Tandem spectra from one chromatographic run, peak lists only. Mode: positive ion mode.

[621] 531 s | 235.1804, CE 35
86.096 [100]

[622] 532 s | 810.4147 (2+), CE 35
736.382 [100]; 679.840 [74]; 736.883 [69]; 680.342 [55]; 1164.592 [34]; 737.385 [25]; 665.842 [22]; 1165.596 [21]; 680.843 [19]; 666.343 [19]; 722.384 [18]; 787.905 [16]; 1221.613 [16]; 722.887 [14]; 1065.523 [14]; 1222.617 [12]; 788.407 [10]; 1066.527 [9]; 666.846 [8]; 793.395 [7]; 994.487 [7]; 1166.598 [7]; 723.388 [6]; 727.874 [5]; 792.896 [5]; 681.345 [5]; 1223.619 [4]; 737.888 [4]; 788.906 [4]; 793.895 [4]; 727.377 [4]

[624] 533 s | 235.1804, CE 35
86.096 [100]

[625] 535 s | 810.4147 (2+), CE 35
736.382 [100]; 679.840 [74]; 736.883 [66]; 680.342 [55]; 1164.591 [37]; 737.385 [26]; 665.842 [24]; 1165.595 [22]; 680.842 [20]; 666.344 [20]; 722.384 [18]; 1221.613 [17]; 787.905 [15]; 1065.522 [15]; 722.886 [14]; 1222.617 [14]; 788.406 [10]; 1066.525 [8]; 666.845 [8]; 994.487 [8]; 1166.599 [7]; 793.393 [7]; 723.388 [6]; 727.873 [6]; 681.345 [5]; 737.887 [5]; 1223.616 [5]; 788.909 [4]; 792.897 [4]; 793.895 [4]; 995.490 [4]

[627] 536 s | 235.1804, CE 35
86.096 [100]

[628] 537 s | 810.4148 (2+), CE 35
736.382 [100]; 679.840 [72]; 736.883 [69]; 680.342 [56]; 1164.592 [34]; 737.385 [24]; 665.842 [23]; 1165.596 [21]; 680.842 [19]; 666.343 [18]; 722.385 [16]; 1221.613 [16]; 787.905 [15]; 1065.523 [14]; 722.886 [14]; 1222.618 [12]; 788.406 [11]; 1066.526 [8]; 666.846 [8]; 994.486 [7]; 1166.599 [7]; 793.393 [6]; 727.873 [5]; 723.388 [5]; 792.896 [5]; 308.172 [4]; 788.907 [4]; 1223.619 [4]; 737.888 [4]; 793.894 [4]

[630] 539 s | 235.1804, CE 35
86.096 [100]

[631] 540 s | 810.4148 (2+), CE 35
736.382 [100]; 679.840 [75]; 736.883 [69]; 680.342 [57]; 1164.591 [36]; 737.384 [26]; 665.842 [25]; 1165.595 [23]; 680.842 [22]; 666.344 [21]; 722.384 [18]; 1221.613 [18]; 1065.523 [16]; 787.904 [16]; 722.886 [15]; 1222.618 [13]; 788.407 [11]; 1066.525 [9]; 1166.599 [8]; 666.846 [8]; 994.486 [7]; 793.394 [7]; 723.388 [6]; 737.886 [6]; 727.874 [6]; 681.344 [5]; 1223.620 [5]; 792.897 [5]; 788.909 [5]; 727.377 [4]; 793.894 [4]; 995.488 [4]

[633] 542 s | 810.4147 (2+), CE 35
736.382 [100]; 679.840 [75]; 736.883 [68]; 680.341 [58]; 1164.591 [36]; 665.842 [26]; 737.385 [26]; 1165.595 [24]; 680.842 [20]; 666.343 [20]; 722.384 [18]; 1221.613 [18]; 1065.523 [15]; 787.905 [15]; 1222.617 [14]; 722.886 [13]; 788.406 [10]; 1066.526 [9]; 1166.599 [8]; 666.845 [8]; 994.486 [7]; 793.395 [7]; 723.388 [6]; 737.887 [6]; 1223.619 [5]; 681.344 [5]; 727.874 [5]; 788.907 [4]; 308.172 [4]; 792.897 [4]; 727.378 [4]

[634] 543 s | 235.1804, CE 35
86.096 [100]

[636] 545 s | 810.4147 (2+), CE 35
736.382 [100]; 679.840 [73]; 736.883 [67]; 680.342 [54]; 1164.591 [35]; 665.842 [24]; 737.385 [24]; 1165.596 [21]; 680.842 [20]; 666.344 [19]; 722.384 [17]; 1221.614 [17]; 787.905 [16]; 1065.523 [14]; 722.886 [13]; 1222.618 [12]; 788.406 [11]; 1066.526 [8]; 994.486 [8]; 666.845 [7]; 1166.598 [7]; 793.394 [7]; 723.387 [6]; 727.874 [5]; 681.345 [4]; 792.897 [4]; 1223.618 [4]; 737.886 [4]; 793.893 [4]; 788.908 [4]; 995.489 [4]; 727.377 [4]

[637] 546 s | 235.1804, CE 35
86.096 [100]

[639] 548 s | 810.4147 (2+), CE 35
736.382 [100]; 679.840 [72]; 736.883 [67]; 680.342 [54]; 1164.591 [34]; 737.385 [24]; 665.842 [24]; 1165.596 [21]; 680.842 [19]; 666.343 [19]; 722.384 [17]; 1221.613 [17]; 787.905 [16]; 1065.524 [14]; 722.886 [13]; 1222.618 [12]; 788.406 [11]; 1066.525 [8]; 666.845 [8]; 994.487 [7]; 1166.599 [7]; 793.393 [7]; 723.387 [6]; 727.874 [5]; 737.886 [5]; 1223.617 [5]; 792.897 [5]; 681.345 [4]; 788.908 [4]

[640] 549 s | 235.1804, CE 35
86.096 [100]

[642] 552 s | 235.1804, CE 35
86.096 [100]

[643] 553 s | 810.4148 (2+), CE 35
736.382 [100]; 679.840 [77]; 736.883 [71]; 680.342 [56]; 1164.592 [36]; 737.385 [27]; 665.842 [24]; 1165.596 [23]; 680.842 [20]; 666.343 [20]; 722.384 [19]; 1221.613 [17]; 787.904 [16]; 722.886 [15]; 1065.523 [14]; 1222.618 [13]; 788.406 [11]; 1066.524 [9]; 666.846 [8]; 994.487 [8]; 1166.597 [8]; 793.394 [7]; 737.885 [6]; 723.388 [6]; 727.873 [6]; 1223.618 [5]; 681.345 [5]; 792.896 [5]; 995.488 [4]; 788.907 [4]; 727.378 [4]

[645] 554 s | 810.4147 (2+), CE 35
736.382 [100]; 679.840 [76]; 736.883 [69]; 680.342 [60]; 1164.592 [37]; 737.385 [27]; 665.842 [26]; 1165.596 [24]; 680.842 [21]; 666.344 [20]; 1221.614 [20]; 722.384 [19]; 787.905 [16]; 722.886 [16]; 1065.523 [15]; 1222.618 [13]; 788.406 [11]; 666.845 [9]; 1066.525 [9]; 1166.598 [8]; 994.488 [8]; 793.394 [8]; 723.388 [6]; 681.344 [6]; 727.873 [6]; 737.887 [6]; 1223.617 [5]; 788.906 [5]; 792.898 [4]; 995.489 [4]; 308.172 [4]; 793.893 [4]

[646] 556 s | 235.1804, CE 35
86.096 [100]

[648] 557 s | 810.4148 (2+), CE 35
736.382 [100]; 736.883 [70]; 679.840 [70]; 680.341 [57]; 1164.592 [34]; 737.385 [25]; 665.842 [23]; 1165.595 [21]; 680.842 [21]; 666.343 [18]; 722.384 [16]; 1221.613 [16]; 787.904 [15]; 1065.523 [14]; 722.886 [13]; 1222.618 [12]; 788.406 [11]; 666.845 [8]; 1066.526 [8]; 994.488 [8]; 1166.599 [7]; 793.394 [7]; 723.389 [5]; 727.873 [5]; 792.897 [5]; 788.906 [4]; 1223.619 [4]; 793.895 [4]

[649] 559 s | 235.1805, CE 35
86.096 [100]

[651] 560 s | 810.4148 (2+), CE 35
736.382 [100]; 679.840 [78]; 736.883 [72]; 680.342 [61]; 1164.592 [38]; 737.385 [29]; 665.842 [28]; 1165.596 [25]; 680.842 [23]; 666.344 [22]; 1221.613 [20]; 722.384 [20]; 1065.524 [16]; 722.886 [15]; 1222.618 [15]; 787.905 [15]; 788.407 [11]; 1066.526 [10]; 666.846 [9]; 1166.599 [8]; 994.487 [8]; 793.393 [8]; 681.344 [7]; 737.886 [7]; 723.388 [6]; 727.873 [6]; 1223.618 [5]; 788.907 [5]; 727.378 [5]; 792.897 [4]; 793.895 [4]; 308.172 [4]; 995.488 [4]; 728.374 [4]

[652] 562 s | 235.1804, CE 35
86.096 [100]

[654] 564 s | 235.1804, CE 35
86.096 [100]

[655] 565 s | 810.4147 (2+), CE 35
736.382 [100]; 679.840 [71]; 736.883 [70]; 680.342 [56]; 1164.592 [33]; 737.385 [24]; 665.842 [23]; 1165.596 [22]; 680.842 [20]; 666.343 [18]; 722.384 [17]; 1221.614 [15]; 787.905 [15]; 1065.523 [14]; 722.886 [14]; 1222.617 [11]; 788.407 [11]; 666.845 [8]; 1066.527 [8]; 994.487 [7]; 793.393 [7]; 1166.598 [7]; 723.388 [6]; 727.873 [5]; 792.897 [5]; 308.171 [4]; 1223.618 [4]; 681.346 [4]; 737.887 [4]

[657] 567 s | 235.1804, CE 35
86.096 [100]

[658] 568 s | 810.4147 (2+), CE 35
736.382 [100]; 679.840 [72]; 736.883 [68]; 680.342 [56]; 1164.592 [34]; 665.842 [26]; 737.385 [25]; 1165.596 [22]; 680.842 [21]; 666.344 [20]; 722.384 [17]; 1221.613 [17]; 787.905 [15]; 1065.523 [15]; 722.886 [14]; 1222.618 [13]; 788.406 [10]; 1066.526 [9]; 666.846 [8]; 994.487 [8]; 1166.599 [7]; 793.393 [7]; 723.387 [6]; 727.874 [5]; 681.345 [5]; 1223.619 [5]; 737.886 [5]; 788.907 [4]; 792.896 [4]; 793.894 [4]

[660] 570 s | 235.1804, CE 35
86.096 [100]

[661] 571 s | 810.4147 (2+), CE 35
736.382 [100]; 679.840 [79]; 736.883 [73]; 680.342 [58]; 1164.591 [39]; 737.385 [28]; 665.842 [27]; 1165.596 [24]; 666.344 [22]; 680.842 [22]; 1221.613 [19]; 722.384 [19]; 1065.523 [16]; 722.886 [15]; 787.905 [15]; 1222.618 [14]; 788.406 [11]; 1066.525 [9]; 666.846 [9]; 994.487 [8]; 1166.598 [8]; 793.393 [7]; 723.388 [6]; 737.886 [6]; 681.345 [6]; 727.874 [5]; 1223.618 [5]; 792.897 [5]; 788.907 [5]; 727.377 [4]; 995.490 [4]; 793.893 [4]

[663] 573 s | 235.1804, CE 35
86.096 [100]

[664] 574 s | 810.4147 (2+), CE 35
736.382 [100]; 679.840 [81]; 736.883 [73]; 680.342 [61]; 1164.592 [40]; 665.842 [29]; 737.385 [29]; 1165.596 [25]; 666.344 [24]; 680.842 [22]; 1221.614 [22]; 722.384 [20]; 1065.523 [17]; 722.886 [15]; 1222.618 [15]; 787.905 [14]; 788.406 [12]; 1066.526 [9]; 666.846 [9]; 1166.598 [9]; 994.487 [8]; 793.394 [7]; 737.887 [7]; 723.388 [6]; 681.344 [6]; 1223.617 [6]; 727.875 [6]; 788.907 [5]; 995.490 [5]; 792.897 [5]; 727.377 [5]; 308.172 [4]

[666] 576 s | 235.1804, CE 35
86.096 [100]

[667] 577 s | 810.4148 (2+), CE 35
736.382 [100]; 679.840 [69]; 736.883 [66]; 680.341 [50]; 1164.591 [32]; 737.385 [24]; 665.842 [22]; 1165.597 [21]; 680.842 [19]; 666.343 [18]; 722.384 [17]; 787.904 [16]; 1221.613 [15]; 1065.523 [14]; 722.886 [13]; 788.406 [11]; 1222.617 [11]; 1066.526 [8]; 994.486 [7]; 666.845 [7]; 793.393 [7]; 1166.601 [6]; 723.388 [6]; 727.875 [5]; 793.893 [5]; 792.897 [4]; 788.909 [4]

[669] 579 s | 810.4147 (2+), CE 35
736.382 [100]; 679.840 [79]; 736.883 [70]; 680.342 [60]; 1164.592 [36]; 737.385 [27]; 665.842 [25]; 1165.596 [23]; 680.842 [20]; 666.343 [20]; 722.385 [19]; 1221.613 [18]; 787.905 [15]; 1065.523 [15]; 722.886 [15]; 1222.618 [13]; 788.406 [11]; 1066.526 [9]; 1166.599 [8]; 666.846 [8]; 994.486 [8]; 793.394 [7]; 723.388 [6]; 727.873 [6]; 681.345 [5]; 1223.618 [5]; 737.887 [5]; 793.894 [5]; 788.907 [5]; 792.896 [4]; 308.172 [4]; 995.488 [4]

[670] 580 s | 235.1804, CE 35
86.096 [100]

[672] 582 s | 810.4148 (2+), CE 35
736.382 [100]; 679.840 [70]; 736.883 [69]; 680.342 [55]; 1164.591 [34]; 737.385 [25]; 665.842 [23]; 1165.596 [21]; 680.842 [20]; 722.384 [17]; 666.344 [17]; 787.904 [16]; 1221.614 [15]; 1065.523 [14]; 722.886 [13]; 1222.618 [11]; 788.406 [11]; 1066.526 [8]; 666.846 [7]; 793.393 [7]; 994.486 [7]; 1166.598 [7]; 723.388 [6]; 727.873 [5]; 995.489 [4]; 1223.617 [4]; 793.893 [4]; 727.377 [4]; 792.898 [4]

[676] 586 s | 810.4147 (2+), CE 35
736.382 [100]; 679.840 [83]; 736.883 [75]; 680.342 [63]; 1164.592 [41]; 665.842 [30]; 737.385 [30]; 1165.596 [27]; 666.344 [24]; 680.842 [23]; 1221.614 [22]; 722.384 [21]; 1065.523 [18]; 722.886 [17]; 1222.619 [15]; 787.905 [15]; 788.406 [12]; 1066.526 [10]; 666.846 [9]; 994.487 [9]; 1166.599 [9]; 737.887 [7]; 793.394 [7]; 723.388 [6]; 727.874 [6]; 1223.619 [6]; 681.345 [6]; 788.907 [5]; 995.489 [5]; 793.894 [5]; 792.896 [5]; 308.172 [4]; 727.378 [4]

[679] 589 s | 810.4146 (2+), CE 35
736.382 [100]; 679.840 [77]; 736.883 [71]; 680.342 [58]; 1164.591 [38]; 665.842 [27]; 737.385 [27]; 1165.596 [25]; 666.344 [21]; 680.842 [21]; 1221.613 [20]; 722.384 [19]; 1065.523 [16]; 787.905 [16]; 722.886 [15]; 1222.618 [14]; 788.407 [12]; 1066.525 [10]; 666.845 [9]; 1166.598 [8]; 994.487 [8]; 793.393 [7]; 723.388 [6]; 681.344 [5]; 737.887 [5]; 1223.619 [5]; 727.875 [5]; 788.907 [5]; 792.895 [4]; 793.893 [4]; 995.489 [4]; 727.377 [4]

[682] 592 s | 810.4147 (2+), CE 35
736.382 [100]; 679.840 [79]; 736.883 [72]; 680.342 [60]; 1164.591 [37]; 737.385 [29]; 665.842 [27]; 1165.596 [25]; 680.842 [22]; 666.344 [21]; 722.384 [19]; 1221.613 [18]; 1065.523 [16]; 722.887 [16]; 787.905 [15]; 1222.618 [14]; 788.406 [10]; 1066.526 [9]; 666.845 [9]; 994.486 [8]; 1166.599 [8]; 793.394 [7]; 723.388 [6]; 737.887 [6]; 727.875 [6]; 1223.620 [6]; 681.345 [5]; 995.488 [5]; 788.908 [4]; 792.896 [4]

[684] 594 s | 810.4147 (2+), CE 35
736.382 [100]; 679.840 [71]; 736.883 [69]; 680.342 [54]; 1164.591 [34]; 737.385 [24]; 665.843 [22]; 1165.596 [21]; 680.842 [20]; 666.344 [19]; 722.384 [18]; 1221.613 [16]; 787.904 [16]; 1065.523 [15]; 722.886 [13]; 1222.618 [11]; 788.406 [10]; 666.846 [8]; 1066.525 [7]; 793.393 [7]; 994.486 [7]; 1166.598 [6]; 723.389 [6]; 727.874 [5]; 792.897 [5]; 793.892 [4]; 308.172 [4]; 1223.618 [4]

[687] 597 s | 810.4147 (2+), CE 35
736.382 [100]; 679.840 [76]; 736.883 [71]; 680.341 [59]; 1164.592 [37]; 737.385 [26]; 665.843 [26]; 1165.596 [24]; 666.343 [22]; 680.842 [21]; 1221.613 [18]; 722.384 [17]; 722.886 [16]; 787.905 [15]; 1065.523 [15]; 1222.618 [13]; 788.407 [11]; 666.846 [9]; 1066.526 [9]; 994.487 [8]; 1166.600 [7]; 793.393 [7]; 727.875 [6]; 723.388 [5]; 737.887 [5]; 681.345 [5]; 1223.619 [5]; 793.893 [5]; 995.491 [5]; 788.906 [4]; 792.896 [4]; 308.172 [4]; 727.377 [4]

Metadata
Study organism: Synechocystis sp. PCC 6803
Instrument: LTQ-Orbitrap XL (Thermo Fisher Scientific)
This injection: organism: Synechocystis sp. PCC 6803; strain: PCC 6803
Project: Synechocystis sp. metabolite analysis
